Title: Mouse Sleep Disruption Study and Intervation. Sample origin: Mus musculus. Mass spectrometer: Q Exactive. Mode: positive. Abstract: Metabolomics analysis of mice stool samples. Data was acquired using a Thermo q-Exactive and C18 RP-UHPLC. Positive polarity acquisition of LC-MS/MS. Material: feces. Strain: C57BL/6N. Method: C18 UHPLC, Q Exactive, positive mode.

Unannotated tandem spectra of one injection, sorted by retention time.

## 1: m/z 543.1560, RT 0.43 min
159.028[100.0],
174.039[50.0],
275.075[17.3],
290.085[21.2],
291.068[10.9]

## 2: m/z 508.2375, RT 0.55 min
84.081[6.5],
149.032[23.4],
265.079[100.0],
266.082[12.4],
508.237[36.4]

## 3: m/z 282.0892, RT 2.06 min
92.049[12.3],
108.044[26.7],
109.048[4.9],
122.071[4.2],
124.087[59.9],
125.091[8.9],
157.015[4.1],
158.007[40.5],
204.044[6.6],
205.047[10.6],
206.039[100.0],
207.043[9.8],
213.113[6.9],
282.090[15.0]

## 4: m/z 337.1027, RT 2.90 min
55.026[3.6],
81.070[8.8],
82.990[5.5],
84.081[9.0],
86.096[6.3],
107.085[4.9],
139.157[5.1],
337.104[100.0]

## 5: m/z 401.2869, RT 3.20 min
70.065[2.3],
108.065[2.6],
112.012[2.1],
232.928[5.2],
278.251[2.2],
401.287[100.0]

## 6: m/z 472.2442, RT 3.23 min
124.076[5.1],
168.066[6.3],
180.102[100.0],
181.105[10.5],
303.170[21.4],
304.172[4.0],
347.160[28.8],
348.164[6.6]

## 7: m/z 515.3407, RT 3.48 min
73.070[4.1],
78.069[4.9],
86.096[4.9],
90.976[6.0],
123.027[4.2],
140.068[32.2],
320.920[4.8],
401.375[5.5],
411.068[5.1],
515.335[100.0]

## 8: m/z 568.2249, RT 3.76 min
393.210[36.5],
394.214[10.7],
411.220[79.9],
412.225[23.4],
429.231[55.8],
430.234[17.6],
447.242[43.5],
448.246[11.9],
491.178[5.5],
509.187[16.0],
510.191[5.1],
527.198[100.0],
528.201[29.3],
545.208[21.3],
546.214[5.6]

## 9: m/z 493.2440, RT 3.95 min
94.004[4.5],
95.086[4.7],
138.099[4.4],
429.231[8.5],
447.241[69.1],
448.246[18.2],
465.252[100.0],
466.255[28.6]

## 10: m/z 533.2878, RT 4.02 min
126.091[5.2],
142.939[52.1],
429.229[19.3],
447.242[47.7],
463.239[4.2],
465.252[100.0],
488.263[4.3],
493.247[13.6],
511.257[13.8]

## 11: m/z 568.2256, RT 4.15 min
180.101[5.0],
207.802[4.9],
224.096[4.8],
331.080[22.4],
351.780[5.4],
393.210[36.2],
394.212[7.4],
411.220[56.2],
412.225[10.7],
429.232[55.0],
430.236[6.9],
447.242[31.6],
448.246[5.5],
509.044[5.1],
509.185[8.0],
527.197[100.0],
528.200[25.1],
545.208[9.2]

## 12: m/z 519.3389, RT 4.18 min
119.086[4.1],
121.102[4.2],
140.068[39.9],
349.404[4.0],
387.297[22.1],
388.297[4.5],
429.309[100.0],
430.312[28.3],
519.338[33.2]

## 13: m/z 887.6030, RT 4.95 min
415.282[10.6],
495.308[100.0],
496.311[26.9]

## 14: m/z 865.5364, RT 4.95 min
80.948[100.0],
82.945[6.8],
357.279[11.4],
437.263[17.2],
473.240[42.2],
473.321[7.2],
474.243[10.1]

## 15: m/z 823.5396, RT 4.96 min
413.234[31.2],
429.230[6.3],
431.252[100.0],
432.253[26.8],
447.242[4.8],
448.245[13.8],
449.257[79.2],
450.261[16.8],
591.876[4.8],
794.661[4.5]

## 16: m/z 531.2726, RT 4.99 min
140.068[100.0],
174.990[13.6],
373.166[23.1],
391.179[11.6],
411.181[11.6],
412.198[12.0],
413.200[16.6],
429.193[71.1],
430.199[15.7],
431.206[17.8],
432.213[6.3],
447.204[15.6],
449.219[14.4],
467.230[14.5],
485.242[6.3]

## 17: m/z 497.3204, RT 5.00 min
81.070[4.8],
95.085[11.1],
98.984[8.2],
121.101[7.1],
123.080[5.1],
126.021[5.7],
155.011[9.1],
175.149[5.7],
184.073[18.1],
256.727[5.1],
415.271[7.7],
425.346[8.0],
438.265[5.7],
497.320[100.0]

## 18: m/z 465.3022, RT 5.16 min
97.101[5.3],
121.112[5.9],
127.968[4.7],
128.872[4.6],
149.096[18.9],
150.098[5.6],
155.164[4.7],
191.105[11.3],
315.230[12.2],
465.297[100.0]
